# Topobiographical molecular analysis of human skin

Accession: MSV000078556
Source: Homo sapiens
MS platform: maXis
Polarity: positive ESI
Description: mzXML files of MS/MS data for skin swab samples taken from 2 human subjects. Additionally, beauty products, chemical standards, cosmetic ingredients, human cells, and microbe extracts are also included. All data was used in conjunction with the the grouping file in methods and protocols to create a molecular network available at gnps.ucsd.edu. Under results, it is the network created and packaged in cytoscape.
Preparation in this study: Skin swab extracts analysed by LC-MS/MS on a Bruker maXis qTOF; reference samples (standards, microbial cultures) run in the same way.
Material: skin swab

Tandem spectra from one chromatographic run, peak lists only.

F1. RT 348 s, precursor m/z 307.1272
292.1939:17 291.1963:100 269.0929:14 264.2166:13 263.1984:18 262.1104:12 245.1904:12 217.1750:16 179.1081:24 177.1276:18 171.1032:12 165.0906:25 164.0797:19 163.0740:86 154.1015:12 153.0949:39 151.1125:20 139.1089:12 138.1024:14 133.0628:12 123.0493:15 105.0332:24

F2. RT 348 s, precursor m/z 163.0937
133.1061:6 121.0386:5 106.0339:13 105.0330:100 79.9575:5

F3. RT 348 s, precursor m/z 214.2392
198.0187:45 197.0155:86 196.2071:41 150.0657:39 149.0568:47 139.9426:41 131.9734:43 102.0886:100

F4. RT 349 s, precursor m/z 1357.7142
1355.6254:27 1353.6216:25 1299.5397:48 1298.5592:55 1297.5515:100 1239.5343:36 1238.5208:70 1237.5298:83 1178.5090:36 1177.4971:49 1119.4850:21 1118.4921:29 1117.4725:33 1057.4615:41 937.4204:49 877.4112:26 675.3535:22 637.3160:23 496.2913:20 495.2900:21 225.1371:21 219.1160:21

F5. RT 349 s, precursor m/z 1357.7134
1355.6321:24 1354.6252:26 1353.6207:51 1299.5543:24 1298.5482:48 1297.5466:100 1239.5336:34 1238.5233:58 1237.5299:58 1179.5104:29 1178.5054:51 1177.5020:73 1118.4886:26 1117.4785:27 1058.4688:22 1057.4600:39 937.4064:18 435.2647:22 257.1336:19 207.1157:24 181.1015:35 117.0667:22

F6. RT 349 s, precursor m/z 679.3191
677.4255:3 643.3867:3 579.2646:3 537.2844:3 529.7530:3 499.2320:3 469.7209:3 367.1445:8 366.1357:22 365.1362:100 339.1105:3 338.1082:11 337.1027:35 335.1989:3 278.1698:3 241.1145:3 216.0865:4 211.0946:4 164.0837:3 161.1377:3 159.1174:3 143.1056:3

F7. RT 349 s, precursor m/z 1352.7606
1298.5564:41 1298.5427:19 1297.5472:67 1238.5035:18 1237.5208:100 1178.5073:17 1177.5095:33 1117.4766:42 937.4128:16 675.3443:20 615.3218:18 555.3074:29 495.2875:29 417.2485:18 377.2088:20 285.1647:18 281.1477:18 247.1440:26 209.1292:21 207.1181:17 145.1050:20 117.0701:18

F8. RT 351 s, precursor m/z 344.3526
339.1746:6 327.1953:5 324.2763:6 309.2474:5 287.0871:5 284.2697:8 283.2614:13 278.0968:5 275.0516:5 239.1703:6 165.0792:5 164.0789:11 163.0746:100 158.9920:5 148.1165:5 142.9765:5 123.0439:4 117.0022:5 106.0847:7 106.0365:9 105.0346:48 92.9459:6

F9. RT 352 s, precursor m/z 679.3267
676.4448:3 447.3246:3 418.7357:3 409.1892:3 407.1688:3 367.1400:8 366.3203:4 366.1382:19 365.1362:100 365.0733:3 361.1597:3 351.1957:3 338.1046:11 337.1040:34 323.1798:3 295.1880:3 266.1364:3 262.1555:3 185.0091:3 169.0977:3 163.0766:3 147.1212:3

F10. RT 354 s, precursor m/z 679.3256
677.3400:3 367.1376:3 366.1387:18 365.1362:68 353.1989:2 339.1111:2 338.1071:26 337.2002:7 337.1049:100 335.1856:6 318.1753:2 105.0304:3

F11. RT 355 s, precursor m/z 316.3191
298.2737:7 296.6792:5 293.1420:4 289.1998:5 279.2053:4 262.2231:4 256.2352:6 255.2315:9 254.8483:4 246.1510:4 208.9423:5 181.1167:5 155.1028:5 151.0623:5 150.0630:8 149.0594:100 149.0131:4 107.0881:4 106.0866:40 106.0346:4 105.0325:20

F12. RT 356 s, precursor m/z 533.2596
531.3626:12 531.2252:7 504.1366:11 503.1403:26 498.4023:9 497.3853:10 399.1072:8 371.2480:8 365.1323:10 363.1314:14 362.1267:100 361.6737:6 332.1807:7 261.1103:13 204.1789:7 184.1123:6 171.1125:7 164.0785:6 163.0757:11 109.1056:6 105.0711:7 105.0331:18
